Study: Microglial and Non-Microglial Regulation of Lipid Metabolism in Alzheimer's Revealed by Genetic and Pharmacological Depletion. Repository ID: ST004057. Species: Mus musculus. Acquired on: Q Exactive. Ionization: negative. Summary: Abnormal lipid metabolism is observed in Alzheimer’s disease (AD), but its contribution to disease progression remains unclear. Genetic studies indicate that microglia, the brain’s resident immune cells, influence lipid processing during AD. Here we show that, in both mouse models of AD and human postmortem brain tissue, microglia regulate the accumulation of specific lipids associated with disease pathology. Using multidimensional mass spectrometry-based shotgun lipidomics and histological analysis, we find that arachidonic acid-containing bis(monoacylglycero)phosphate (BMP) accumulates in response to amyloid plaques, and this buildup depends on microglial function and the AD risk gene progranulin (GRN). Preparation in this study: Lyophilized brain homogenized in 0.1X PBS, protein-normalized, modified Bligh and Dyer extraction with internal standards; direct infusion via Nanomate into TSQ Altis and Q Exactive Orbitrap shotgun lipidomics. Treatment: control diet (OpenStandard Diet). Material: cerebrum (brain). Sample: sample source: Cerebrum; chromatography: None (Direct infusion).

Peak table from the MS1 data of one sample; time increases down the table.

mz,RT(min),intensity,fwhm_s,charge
771.391,0.24,7.8e3,4,-
617.263,0.29,8.1e2,3,-
617.273,0.29,7.7e2,6,-
617.234,0.33,7.0e2,7,-
617.243,0.33,5.8e2,7,-
617.213,0.33,5.2e2,7,-
617.194,0.35,6.6e2,6,-
617.186,0.35,6.1e2,6,-
617.203,0.36,5.4e2,6,-
617.223,0.37,5.5e2,7,-
617.178,0.38,7.0e2,6,-
617.158,0.38,6.7e2,5,-
617.168,0.38,6.5e2,5,-
617.147,0.38,6.1e2,3,-
679.222,0.42,8.4e4,4,-
655.462,0.42,8.1e4,5,-
635.195,0.43,9.0e4,3,-
593.447,0.44,9.3e4,12,-
859.427,0.44,9.0e4,7,-
967.921,0.44,8.7e4,8,-
876.427,0.44,8.3e4,8,-
618.964,0.44,7.7e4,4,-
657.947,0.44,7.5e4,13,-
874.932,0.44,7.3e4,7,-
668.961,0.44,6.7e4,4,-
629.286,0.44,6.5e4,3,-
768.955,0.44,6.5e4,7,-
660.551,0.44,6.0e4,12,-
815.936,0.44,5.6e4,9,-
906.923,0.44,5.6e4,8,-
868.949,0.44,5.2e4,5,-
776.556,0.44,5.1e4,12,-
718.958,0.44,4.6e4,4,-
610.279,0.45,9.4e4,11,-
941.919,0.45,9.3e4,11,-
856.927,0.45,9.2e4,6,-
834.930,0.45,9.1e4,8,-
585.451,0.45,8.9e4,6,-
956.919,0.45,8.7e4,6,-
991.916,0.45,8.4e4,10,-
